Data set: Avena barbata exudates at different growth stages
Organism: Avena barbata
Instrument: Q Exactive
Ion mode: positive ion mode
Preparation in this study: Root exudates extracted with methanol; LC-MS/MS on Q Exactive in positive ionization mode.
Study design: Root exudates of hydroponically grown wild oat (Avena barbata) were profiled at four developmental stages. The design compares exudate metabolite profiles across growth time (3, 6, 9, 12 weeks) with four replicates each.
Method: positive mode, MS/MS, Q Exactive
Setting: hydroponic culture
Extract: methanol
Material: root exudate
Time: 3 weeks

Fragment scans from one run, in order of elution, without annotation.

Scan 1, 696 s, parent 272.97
50.0687	6
157.0584	10
182.0185	9
201.1481	7
212.0963	16
213.0991	62
214.0902	49
272.9708	100

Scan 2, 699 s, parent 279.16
57.0710	14
86.0974	2
104.1078	21
149.0239	100
150.0272	5
167.0347	2
205.0867	5
221.0192	35

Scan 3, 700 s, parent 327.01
98.9850	100
101.9377	1
134.0335	5
174.9928	55
216.9877	9
251.0010	20
327.0082	3

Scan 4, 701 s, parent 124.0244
81.0708	1
101.0090	13
111.0211	12
119.0196	100
120.0203	6

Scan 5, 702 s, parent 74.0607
56.0506	100
57.0346	1
57.0539	1
74.0610	26

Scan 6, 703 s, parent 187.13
59.9912	1
83.0866	9
88.0225	77
104.9931	61
105.0491	2
105.9966	1
124.0375	4
130.9388	1
142.0690	3
163.0183	2
187.1269	100

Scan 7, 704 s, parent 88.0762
70.0662	24
71.0694	1
72.0454	7
72.0818	24
88.0766	100

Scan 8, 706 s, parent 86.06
53.0034	6
58.0662	1
68.0505	6
69.0345	100
70.0379	2
86.0610	49

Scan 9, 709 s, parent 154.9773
58.0662	2
59.0740	4
69.9620	5
95.0612	18
109.1017	2
110.9886	1
131.9620	56
149.9726	100
150.9767	2
154.9784	6

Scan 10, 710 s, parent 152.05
58.0662	10
59.0502	1
59.0741	16
81.0704	1
89.0606	3
109.0651	1
118.8507	1
152.0477	100

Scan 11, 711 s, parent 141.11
56.9660	9
58.0664	9
71.0615	8
74.0975	4
85.0770	49
98.0722	28
98.9763	32
99.9797	6
112.0877	100
116.9867	39
117.9900	8
119.0196	26
134.9972	35
137.0300	8

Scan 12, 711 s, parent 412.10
59.0615	100
60.0567	22
104.0715	2
309.0423	18
310.0383	2

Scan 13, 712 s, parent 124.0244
96.0451	1
101.0092	12
111.0209	8
119.0196	100
120.0203	9

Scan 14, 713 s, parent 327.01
98.9850	100
174.9928	58
251.0010	23
327.0090	3

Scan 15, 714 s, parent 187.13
59.9914	1
62.9828	4
83.0863	10
88.0224	70
89.0259	1
104.9930	54
105.0487	3
105.9960	1
119.0194	2
130.9393	1
142.0690	4
163.0185	1
181.0293	1
187.1269	100

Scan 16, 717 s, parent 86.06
53.0033	4
58.0662	2
68.0505	5
69.0345	100
70.0378	2
86.0609	35

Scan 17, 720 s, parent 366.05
59.0615	100
148.0063	14
149.9980	22
161.0140	42
175.0296	51
203.0610	13
205.0407	14
219.0195	25
233.0707	12
263.0093	36
277.0617	35
320.0438	12
322.0597	16
366.0504	47

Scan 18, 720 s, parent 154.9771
57.0346	1
58.0662	2
59.0741	2
69.9619	6
71.9528	2
95.0613	21
95.0863	2
98.9850	8
113.9517	2
131.9619	73
132.9653	1
137.0967	1
149.9725	100
154.9783	8

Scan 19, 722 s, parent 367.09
59.0615	100
149.9964	12
161.0139	26
163.0120	17
175.0295	30
177.0277	20
219.0194	13
221.0170	10
263.0096	18
265.0076	13
277.0615	16
279.0596	13
309.0410	12
322.0614	8

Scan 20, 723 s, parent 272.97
72.0820	9
142.0975	9
175.1193	43
257.1614	11
272.9705	100

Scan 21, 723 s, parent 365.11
148.0060	3
149.9977	4
161.0138	9
175.0297	10
203.0361	2
203.0612	3
205.0402	3
219.0198	5
233.0716	2
248.0586	3
263.0095	6
277.0614	6
322.0594	4
365.1071	100

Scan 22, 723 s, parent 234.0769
74.0610	5
88.0223	4
112.0740	16
124.0381	1
133.0613	8
136.0372	2
144.9935	67
155.0701	1
171.0264	1
173.0813	3
179.1069	2
217.0824	5
217.1076	15
234.0777	100

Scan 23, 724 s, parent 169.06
72.0455	3
93.0710	2
95.0614	4
107.0863	2
109.0651	2
110.0715	1
123.1176	3
124.0374	3
127.0621	9
145.0355	1
151.0483	100
151.1129	2
152.0324	49
169.0590	27

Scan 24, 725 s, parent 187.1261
55.0556	1
83.0865	13
88.0224	96
104.9930	65
105.0488	5
109.1016	1
119.1297	1
130.9396	1
142.0693	5
155.2030	1
163.0185	2
181.0294	2
187.1269	100

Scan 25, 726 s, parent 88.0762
70.0662	25
72.0454	8
72.0818	26
88.0766	100

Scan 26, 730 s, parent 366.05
59.0615	96
148.0062	32
149.9980	53
161.0141	86
175.0298	100
203.0616	21
205.0406	27
219.0196	45
233.0718	27
248.0588	19
263.0096	63
277.0617	52
322.0589	26
366.0500	75

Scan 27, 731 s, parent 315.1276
91.0551	9
92.0586	6
129.0551	1
149.0238	4
150.0269	3
151.0484	21
152.0323	24
169.0590	100
170.0621	4
212.0956	1
245.0618	1
297.1059	7
298.0882	10

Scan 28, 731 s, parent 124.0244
101.0092	11
102.0106	1
111.0213	13
119.0196	100
120.0205	9

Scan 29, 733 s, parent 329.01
73.0293	4
85.0294	3
97.0293	3
98.9850	100
104.9931	4
115.0399	6
145.0501	5
174.9929	35
176.9898	18
247.0056	6
251.0018	8
252.9975	14
295.1035	4
329.0067	3

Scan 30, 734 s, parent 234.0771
88.0223	2
101.0603	1
104.9607	1
112.0741	21
136.0983	1
144.9935	64
145.9968	1
155.0709	1
173.0818	2
179.1072	2
193.1327	1
214.9678	1
217.1076	13
234.0778	100

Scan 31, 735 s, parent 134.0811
55.0190	6
55.0554	3
56.0506	6
59.0503	3
65.9714	2
70.0662	13
71.0502	32
73.0658	3
88.0225	6
98.0609	100
99.0449	24
116.0713	46
117.0555	6
134.0818	43

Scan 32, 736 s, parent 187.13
55.0555	1
59.9912	1
83.0864	11
88.0224	81
104.9930	71
105.0488	3
105.9962	1
124.0374	1
130.9387	1
142.0691	4
163.0195	2
181.0287	2
182.0325	1
187.1269	100

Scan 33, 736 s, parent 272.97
77.9241	5
79.0507	5
175.1194	6
191.0411	46
272.9701	100

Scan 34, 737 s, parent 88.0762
70.0662	25
71.0693	1
72.0455	8
72.0818	27
88.0766	100

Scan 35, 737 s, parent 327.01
98.9850	100
174.9929	54
251.0016	20
327.0088	3

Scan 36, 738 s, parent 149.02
65.0396	1
73.0657	1
84.0454	14
85.0486	24
86.0497	2
101.0719	1
102.0751	3
105.0341	1
121.0291	10
130.0503	1
131.0541	41
132.0548	10
132.1023	1
149.0239	100

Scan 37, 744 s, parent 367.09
59.0615	100
60.0567	5
251.9815	2
264.9892	9
280.0120	2
281.9937	2
309.0414	10
324.0025	28

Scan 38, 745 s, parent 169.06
72.0455	10
81.0710	4
95.0865	3
107.0858	3
123.0809	4
123.1173	4
124.0875	5
127.0619	25
145.0371	4
151.0484	100
151.1124	4
152.0326	39
152.0709	5
169.0595	20

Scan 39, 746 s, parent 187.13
59.9915	1
61.8896	1
83.0865	9
84.0454	2
88.0225	66
89.0262	1
104.9931	69
105.0489	3
105.9968	1
130.9388	1
142.0693	4
163.0192	1
181.0300	1
187.1270	100

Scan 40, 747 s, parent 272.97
60.0568	3
82.9080	3
169.7901	3
175.1192	6
213.0972	3
213.7897	3
244.8118	4
257.1614	6
272.9704	100

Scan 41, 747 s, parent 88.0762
70.0662	25
72.0454	6
72.0818	26
88.0766	100

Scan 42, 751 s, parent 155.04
58.0662	2
59.0739	2
67.0551	1
69.9620	5
71.9416	1
95.0612	17
97.0515	1
109.1024	2
110.0223	2
110.0719	6
131.9619	61
138.0168	13
149.9725	100
155.0431	43

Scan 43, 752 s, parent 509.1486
203.0527	2
329.0853	12
509.1498	100

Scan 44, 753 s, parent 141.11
58.0663	5
71.0615	4
74.0974	2
85.0770	26
98.0722	15
98.9763	11
112.0877	47
113.0909	3
116.9866	17
117.9901	3
119.0194	9
134.9970	14
137.0298	2
141.1140	100

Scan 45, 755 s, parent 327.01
98.9850	100
116.9953	1
174.9928	56
251.0009	21
327.0085	3

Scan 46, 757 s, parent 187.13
83.0864	10
88.0225	78
104.9931	68
105.0490	1
130.9392	1
142.0690	4
151.0759	1
158.0309	1
163.0183	2
176.0412	5
181.0296	2
187.1271	100

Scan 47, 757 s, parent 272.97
60.0569	3
94.0972	4
175.1197	14
257.1614	5
272.9706	100

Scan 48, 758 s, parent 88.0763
70.0299	3
70.0662	25
72.0455	7
72.0818	27
88.0766	100

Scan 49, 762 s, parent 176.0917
87.0450	34
90.0559	14
98.0609	36
116.0713	56
118.0869	48
129.1051	5
132.0371	4
132.0664	2
140.0711	24
145.0613	5
149.0241	34
158.0815	3
159.9985	5
176.0923	100

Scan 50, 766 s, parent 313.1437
71.0502	3
91.0551	100
92.0585	5
135.0657	3
149.0239	49
150.0271	3
150.0781	3
205.0862	5
272.9708	13
289.9507	1

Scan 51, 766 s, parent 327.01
98.9850	100
116.9955	1
174.9929	50
251.0011	22
327.0085	3

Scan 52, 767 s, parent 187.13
55.0553	1
83.0865	8
88.0225	71
104.9931	80
105.0489	1
105.9968	1
130.9393	1
142.0687	2
163.0189	1
176.0411	1
181.0289	1
187.1270	100

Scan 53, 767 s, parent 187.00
73.8752	1
83.0865	11
88.0225	95
104.9931	100
105.0485	5
130.9393	1
142.0689	5
156.8661	1
163.0192	7
181.0293	5

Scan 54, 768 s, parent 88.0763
70.0299	1
70.0662	24
72.0454	8
72.0818	27
88.0766	100

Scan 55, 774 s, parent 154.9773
58.0663	5
59.0740	2
69.9621	6
95.0613	21
95.0869	1
109.1021	2
110.0721	18
131.9620	57
138.0166	1
149.9726	100
154.9782	6

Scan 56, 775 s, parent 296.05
52.0282	2
57.0521	3
65.0254	3
88.0768	18
139.1436	3
184.0197	100
240.0827	42
250.9894	7
269.0351	6

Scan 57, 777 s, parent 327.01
98.9850	100
174.9928	55
251.0013	23
327.0091	2

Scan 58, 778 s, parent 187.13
83.0864	10
88.0225	79
104.9931	86
105.0488	4
105.9964	1
130.9389	1
142.0692	4
163.0182	1
181.0295	3
187.1270	100

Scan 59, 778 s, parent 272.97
272.9408	4
272.9706	100
273.1681	58
273.2534	5

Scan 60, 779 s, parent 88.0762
70.0662	25
72.0455	8
72.0818	28
88.0766	100

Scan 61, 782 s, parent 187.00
59.9915	1
83.0864	12
88.0225	97
104.9931	100
105.0490	4
105.9967	1
109.1017	1
130.9398	1
142.0687	4
159.9173	1
163.0183	6
181.0294	6

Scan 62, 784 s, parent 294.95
52.9656	2
80.9644	2
88.0768	3
157.0504	6
184.0199	22
203.0922	4
212.1828	3
240.0832	13
250.9894	4
251.3145	3
294.9526	100

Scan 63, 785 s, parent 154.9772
58.0662	5
59.0741	4
67.0554	1
69.9621	5
71.9413	2
71.9525	1
95.0612	22
109.1023	2
110.0721	32
113.9520	1
131.9619	58
137.0963	2
149.9726	100
154.9779	7

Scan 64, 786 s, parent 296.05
59.0502	4
84.0907	3
88.0767	20
103.0768	4
111.9563	4
141.9902	4
168.0448	4
184.0198	100
185.0231	4
240.0827	54
250.9889	14
269.0350	6

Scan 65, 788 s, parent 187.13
83.0865	11
88.0225	80
89.0258	1
95.9413	1
104.9931	84
105.0489	1
105.9961	1
130.9393	2
142.0692	6
163.0188	2
181.0289	2
187.1270	100

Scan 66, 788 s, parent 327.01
98.9851	100
116.9957	1
174.9928	53
251.0010	23
327.0083	3

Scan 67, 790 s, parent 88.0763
70.0662	23
72.0455	8
72.0818	26
88.0766	100

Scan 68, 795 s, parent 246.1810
83.0865	9
84.0817	82
86.0972	3
101.1082	7
104.9931	21
111.0446	3
129.0553	12
129.1028	34
147.0657	9
147.1134	20
203.0337	3
211.1339	10
229.1553	28
246.1821	100

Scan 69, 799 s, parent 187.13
59.9913	1
83.0863	8
88.0225	79
89.0256	1
101.0605	1
104.9931	74
105.0491	2
105.9964	1
130.9394	1
132.8423	1
142.0690	5
163.0190	4
181.0291	2
187.1270	100

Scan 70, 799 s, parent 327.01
98.9850	100
174.9928	55
251.0012	23
252.0039	1
327.0088	3

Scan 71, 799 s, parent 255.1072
57.0346	22
61.0294	24
73.0294	8
75.0451	44
85.0293	66
91.0399	81
93.0554	100
97.0293	32
98.9850	8
127.0399	37
145.0502	58
163.0609	45
195.1389	5
239.1484	7

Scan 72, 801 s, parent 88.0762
70.0662	24
72.0454	9
72.0818	27
88.0766	100

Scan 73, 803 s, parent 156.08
83.0613	1
95.0614	11
97.0518	2
109.1016	1
110.0721	100
111.0561	2
111.0686	1
111.0755	2
131.9618	12
149.9726	19
156.0773	33

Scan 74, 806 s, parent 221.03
62.9827	5
87.9778	11
98.9762	8
105.0041	8
116.9865	11
117.9882	34
134.9973	8
140.0021	8
142.9834	4
158.0129	15
160.9938	100
180.9793	3
205.1600	6
221.0268	12

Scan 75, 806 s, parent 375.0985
83.0225	44
139.0119	20
143.0425	1
161.0525	3
199.0445	100
200.0485	2
215.0747	3
233.0845	3
352.9057	1

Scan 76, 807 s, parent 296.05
53.0622	3
88.0766	16
184.0198	100
199.0001	7
201.1005	4
236.9799	32
240.0824	69
250.9881	17
254.9913	21
269.0355	16
288.1040	4

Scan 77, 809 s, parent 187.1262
55.0554	1
59.9913	1
83.0865	10
84.0901	1
88.0225	86
104.9931	53
105.0488	4
105.9962	1
130.9384	2
142.0690	4
163.0186	4
166.9403	1
181.0294	2
187.1270	100

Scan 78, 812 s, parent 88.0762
70.0661	25
72.0454	8
72.0818	27
88.0766	100

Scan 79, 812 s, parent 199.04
69.0708	1
74.0974	14
83.0225	100
96.0065	3
98.9762	2
100.0765	5
111.1174	2
116.9727	1
116.9863	1
134.9969	1
139.0119	29
157.9749	3
175.9857	10

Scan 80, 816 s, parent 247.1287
64.9785	2
72.0817	100
73.0850	2
83.0865	3
104.9930	18
129.0549	3
147.0655	5
148.0608	53
164.9789	2
203.0332	2
211.1336	5
229.1200	2
229.1439	9
247.1296	34

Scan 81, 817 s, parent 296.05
51.0233	3
84.9120	5
86.0962	3
88.0766	24
123.8937	3
182.0833	5
184.0198	100
240.0820	53
250.9877	14
269.0351	7

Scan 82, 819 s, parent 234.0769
70.1000	2
72.0817	9
88.0224	8
102.0670	6
112.0740	19
144.9935	72
155.0710	2
173.0819	8
177.0064	1
179.1080	2
192.0253	2
193.1317	2
217.1076	22
234.0779	100

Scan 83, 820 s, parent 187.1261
74.0501	1
83.0865	11
88.0224	93
89.0262	2
104.9931	55
105.0490	1
105.9961	1
130.9394	1
142.0691	3
163.0190	4
164.0298	1
181.0290	4
187.1269	100

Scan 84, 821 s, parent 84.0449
53.0032	3
55.0553	1
56.0506	38
84.0453	100

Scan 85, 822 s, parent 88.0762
70.0662	25
72.0454	7
72.0818	25
88.0766	100

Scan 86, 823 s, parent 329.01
98.9850	100
166.0732	3
174.9928	40
176.9899	18
251.0017	8
252.9979	15

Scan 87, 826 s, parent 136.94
81.0708	61
95.0864	100

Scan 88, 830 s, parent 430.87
136.9406	100
137.9440	1
234.9179	83
235.9211	2
332.8952	20

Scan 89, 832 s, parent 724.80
136.9406	64
234.9178	100
235.9212	2
332.8950	73
333.8983	3
430.8726	13
528.8500	40
529.8536	3
626.8273	10

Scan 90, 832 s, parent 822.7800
136.9406	53
234.9178	100
235.9211	2
332.8950	83
333.8983	2
430.8728	15
528.8498	51
529.8538	3
626.8270	26
627.8260	1

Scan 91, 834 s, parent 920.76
136.9405	42
234.9177	100
235.9206	2
332.8948	87
333.8981	3
430.8724	19
528.8495	40
529.8509	2
626.8267	52
627.8302	4
724.8062	4
